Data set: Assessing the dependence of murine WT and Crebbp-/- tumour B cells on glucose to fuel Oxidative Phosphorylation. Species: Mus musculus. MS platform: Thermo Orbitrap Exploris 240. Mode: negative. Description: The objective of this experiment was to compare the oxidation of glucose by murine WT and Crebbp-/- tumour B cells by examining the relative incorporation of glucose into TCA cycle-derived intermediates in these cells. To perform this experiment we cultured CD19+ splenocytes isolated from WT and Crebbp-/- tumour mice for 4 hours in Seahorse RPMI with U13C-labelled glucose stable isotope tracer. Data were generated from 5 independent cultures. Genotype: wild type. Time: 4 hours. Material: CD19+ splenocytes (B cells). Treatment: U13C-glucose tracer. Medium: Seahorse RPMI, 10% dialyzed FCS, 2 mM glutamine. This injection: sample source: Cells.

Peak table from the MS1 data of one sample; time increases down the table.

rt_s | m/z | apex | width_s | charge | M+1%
88 | 480.310 | 7.1e5 | 11 | 1 | 36
88 | 437.267 | 5.3e5 | 11 | 1 | 30
88 | 98.025 | 4.8e5 | 35 | - | -
88 | 436.283 | 4.1e5 | 9 | 1 | 28
88 | 460.328 | 3.5e5 | 7 | - | -
88 | 149.010 | 1.8e5 | 6 | - | -
88 | 249.080 | 1.3e5 | 6 | - | -
88 | 741.527 | 1.1e5 | 4 | - | -
88 | 211.009 | 9.6e4 | 11 | - | -
88 | 362.267 | 9.2e4 | 6 | - | -
88 | 570.378 | 8.6e4 | 6 | - | -
88 | 339.254 | 8.5e4 | 10 | - | -
88 | 283.032 | 7.7e4 | 18 | - | -
89 | 452.278 | 4.8e5 | 9 | 1 | 26
89 | 242.176 | 2.8e5 | 5 | - | -
89 | 185.118 | 2.2e5 | 12 | - | -
89 | 188.093 | 1.6e5 | 20 | - | -
89 | 239.112 | 1.4e5 | 9 | - | -
89 | 255.196 | 1.2e5 | 6 | - | -
89 | 852.633 | 1.0e5 | 6 | - | -
89 | 112.999 | 9.6e4 | 29 | - | -
90 | 570.341 | 5.8e5 | 10 | 1 | 39
90 | 342.135 | 1.6e5 | 18 | - | -
90 | 540.331 | 1.4e5 | 6 | - | -
90 | 438.299 | 1.4e5 | 6 | - | -
90 | 522.357 | 1.2e5 | 6 | - | -
90 | 463.283 | 1.2e5 | 9 | - | -
90 | 115.030 | 1.1e5 | 7 | - | -
91 | 143.108 | 3.0e5 | 7 | - | -
91 | 204.973 | 2.3e5 | 5 | - | -
91 | 225.080 | 1.6e5 | 6 | - | -
91 | 325.156 | 1.1e5 | 10 | - | -
91 | 98.967 | 7.2e4 | 20 | - | -
91 | 179.056 | 5.6e4 | 11 | - | -
92 | 435.252 | 2.6e5 | 8 | - | -
92 | 542.310 | 1.8e5 | 7 | - | -
92 | 494.325 | 1.5e5 | 6 | - | -
92 | 461.331 | 1.3e5 | 5 | - | -
92 | 129.092 | 1.1e5 | 9 | - | -
92 | 432.297 | 9.4e4 | 4 | - | -
93 | 105.038 | 2.3e5 | 16 | - | -
93 | 542.346 | 2.0e5 | 7 | - | -
93 | 225.077 | 1.1e5 | 11 | - | -
93 | 113.061 | 9.6e4 | 11 | - | -
93 | 167.066 | 7.5e4 | 51 | - | -
93 | 154.087 | 6.8e4 | 9 | - | -
93 | 355.266 | 6.6e4 | 7 | - | -
94 | 115.076 | 4.6e5 | 5 | - | -
94 | 241.144 | 4.6e5 | 4 | - | -
94 | 419.011 | 3.9e5 | 3 | - | -
94 | 226.108 | 3.4e5 | 5 | - | -
94 | 312.145 | 2.3e5 | 5 | - | -
94 | 241.072 | 2.2e5 | 5 | - | -
94 | 157.087 | 2.1e5 | 4 | - | -
94 | 224.093 | 2.1e5 | 5 | - | -
94 | 269.103 | 1.6e5 | 8 | - | -
94 | 316.140 | 1.5e5 | 6 | - | -
94 | 155.071 | 1.5e5 | 5 | - | -
94 | 241.108 | 1.5e5 | 12 | - | -
94 | 254.103 | 1.4e5 | 11 | - | -
94 | 661.387 | 1.3e5 | 6 | - | -
94 | 297.134 | 1.3e5 | 6 | - | -
94 | 252.135 | 1.2e5 | 4 | - | -
94 | 227.129 | 1.2e5 | 15 | - | -
94 | 169.087 | 9.9e4 | 8 | - | -
94 | 211.098 | 9.0e4 | 5 | - | -
94 | 271.082 | 8.4e4 | 9 | - | -
94 | 181.087 | 8.4e4 | 7 | - | -
94 | 213.113 | 7.5e4 | 8 | - | -
94 | 167.108 | 7.3e4 | 10 | - | -
94 | 283.119 | 6.5e4 | 6 | - | -
94 | 196.098 | 5.8e4 | 12 | - | -
94 | 125.061 | 4.9e4 | 13 | - | -
95 | 296.114 | 4.2e5 | 5 | - | -
95 | 513.359 | 3.9e5 | 4 | - | -
95 | 171.066 | 3.8e5 | 4 | - | -
95 | 101.061 | 3.4e5 | 6 | - | -
95 | 209.046 | 2.9e5 | 4 | - | -
95 | 157.051 | 2.9e5 | 15 | - | -
95 | 215.092 | 2.7e5 | 17 | - | -
95 | 217.108 | 2.5e5 | 6 | - | -
95 | 213.077 | 2.3e5 | 6 | - | -
95 | 199.061 | 2.3e5 | 6 | - | -
95 | 327.109 | 2.2e5 | 6 | - | -
95 | 129.056 | 2.0e5 | 6 | - | -
95 | 199.098 | 2.0e5 | 19 | - | -
95 | 71.014 | 2.0e5 | 32 | - | -
95 | 187.097 | 1.6e5 | 10 | - | -
95 | 173.082 | 1.5e5 | 5 | - | -
95 | 170.082 | 1.5e5 | 6 | - | -
95 | 156.067 | 1.5e5 | 6 | - | -
95 | 245.103 | 1.5e5 | 4 | - | -
95 | 185.046 | 1.5e5 | 17 | - | -
95 | 140.096 | 1.3e5 | 5 | - | -
95 | 119.035 | 1.2e5 | 25 | - | -
95 | 240.124 | 1.2e5 | 6 | - | -
95 | 257.103 | 1.1e5 | 5 | - | -
95 | 143.071 | 1.1e5 | 14 | - | -
95 | 282.135 | 1.1e5 | 3 | - | -
95 | 197.082 | 1.1e5 | 17 | - | -
95 | 198.077 | 1.0e5 | 6 | - | -
95 | 271.119 | 1.0e5 | 7 | - | -
95 | 229.108 | 9.8e4 | 6 | - | -
95 | 181.062 | 9.7e4 | 14 | - | -
95 | 231.087 | 9.4e4 | 5 | - | -
95 | 313.129 | 9.2e4 | 4 | - | -
95 | 324.145 | 8.6e4 | 6 | - | -
95 | 223.061 | 8.1e4 | 5 | - | -
95 | 299.114 | 7.9e4 | 6 | - | -
95 | 285.134 | 7.5e4 | 4 | - | -
95 | 499.345 | 7.2e4 | 5 | - | -
95 | 95.025 | 6.4e4 | 24 | - | -
95 | 485.329 | 5.6e4 | 6 | - | -
96 | 244.119 | 3.2e5 | 12 | - | -
96 | 311.114 | 3.1e5 | 6 | - | -
96 | 91.040 | 3.1e5 | 39 | - | -
96 | 201.077 | 2.9e5 | 11 | - | -
96 | 243.087 | 2.9e5 | 11 | - | -
96 | 143.035 | 1.5e5 | 15 | - | -
96 | 282.098 | 1.3e5 | 6 | - | -
96 | 217.072 | 8.2e4 | 7 | - | -
96 | 259.082 | 8.1e4 | 8 | - | -
96 | 203.093 | 7.7e4 | 5 | - | -
96 | 522.201 | 7.2e4 | 7 | - | -
96 | 223.075 | 6.0e4 | 7 | - | -
96 | 383.182 | 5.4e4 | 4 | - | -
97 | 140.072 | 3.4e5 | 15 | - | -
97 | 205.064 | 3.3e5 | 12 | - | -
97 | 173.046 | 2.4e5 | 14 | - | -
97 | 372.126 | 2.1e5 | 25 | 1 | 17
97 | 215.056 | 2.0e5 | 17 | - | -
97 | 229.072 | 1.8e5 | 13 | - | -
97 | 605.258 | 1.2e5 | 9 | - | -
97 | 245.057 | 9.3e4 | 13 | - | -
97 | 277.108 | 9.2e4 | 5 | - | -
97 | 216.088 | 9.1e4 | 15 | - | -
97 | 240.088 | 8.3e4 | 11 | - | -
97 | 375.170 | 6.3e4 | 12 | - | -
97 | 116.035 | 6.0e4 | 27 | - | -
97 | 87.020 | 4.5e4 | 59 | - | -
98 | 227.092 | 2.9e5 | 16 | - | -
98 | 187.061 | 2.5e5 | 16 | - | -
98 | 527.406 | 1.2e5 | 18 | - | -
98 | 242.103 | 1.2e5 | 18 | - | -
98 | 189.077 | 1.1e5 | 16 | - | -
98 | 175.061 | 6.8e4 | 18 | - | -
98 | 127.015 | 4.2e4 | 42 | - | -
98 | 627.240 | 4.1e4 | 23 | - | -
98 | 73.030 | 6.8e5 | 70 | - | -
98 | 168.050 | 4.8e5 | 48 | 1 | 15
98 | 102.056 | 2.1e5 | 29 | - | -
98 | 74.025 | 1.4e5 | 43 | - | -
98 | 207.066 | 1.3e5 | 10 | - | -
98 | 127.051 | 7.2e4 | 7 | - | -
98 | 209.091 | 5.9e4 | 13 | - | -
98 | 94.993 | 5.9e4 | 12 | - | -
98 | 267.065 | 5.6e4 | 6 | - | -
98 | 111.020 | 4.4e4 | 57 | - | -
98 | 239.067 | 4.1e4 | 18 | - | -
98 | 102.020 | 3.9e4 | 25 | - | -
98 | 117.056 | 3.9e4 | 25 | - | -
98 | 192.103 | 3.8e4 | 23 | - | -
99 | 184.062 | 3.8e5 | 18 | - | -
99 | 203.056 | 9.2e4 | 13 | - | -
99 | 380.186 | 8.5e4 | 14 | - | -
99 | 164.035 | 7.9e4 | 19 | - | -
99 | 184.109 | 6.5e4 | 20 | - | -
99 | 78.959 | 4.2e4 | 10 | - | -
100 | 161.046 | 1.7e5 | 22 | - | -
100 | 379.138 | 8.4e4 | 41 | - | -
100 | 174.077 | 6.6e4 | 14 | - | -
100 | 202.072 | 4.2e4 | 17 | - | -
100 | 146.046 | 4.0e4 | 11 | - | -
101 | 358.142 | 6.1e4 | 10 | - | -
101 | 102.038 | 5.7e4 | 17 | - | -
101 | 201.041 | 5.1e4 | 14 | - | -
101 | 142.051 | 4.1e4 | 49 | - | -
101 | 154.051 | 4.1e4 | 30 | - | -
101 | 186.077 | 3.4e4 | 7 | - | -
102 | 170.102 | 2.3e5 | 15 | - | -
102 | 421.168 | 2.0e5 | 36 | - | -
102 | 100.986 | 1.1e5 | 44 | - | -
102 | 147.030 | 1.1e5 | 19 | - | -
102 | 82.961 | 6.8e4 | 28 | - | -
102 | 286.012 | 5.2e4 | 8 | - | -
102 | 116.072 | 4.8e4 | 44 | - | -
103 | 165.058 | 1.3e5 | 6 | - | -
103 | 240.022 | 7.5e4 | 17 | - | -
103 | 96.977 | 6.0e4 | 20 | - | -
103 | 313.078 | 4.0e4 | 55 | - | -
103 | 137.987 | 3.2e4 | 10 | - | -
104 | 632.256 | 1.9e5 | 32 | - | -
104 | 133.051 | 1.4e5 | 17 | - | -
104 | 308.057 | 1.2e5 | 17 | - | -
104 | 122.968 | 7.4e4 | 40 | - | -
104 | 505.151 | 7.2e4 | 39 | - | -
104 | 131.035 | 6.3e4 | 16 | - | -
104 | 191.035 | 6.1e4 | 17 | - | -
104 | 266.038 | 6.0e4 | 18 | - | -
104 | 113.036 | 5.9e4 | 60 | - | -
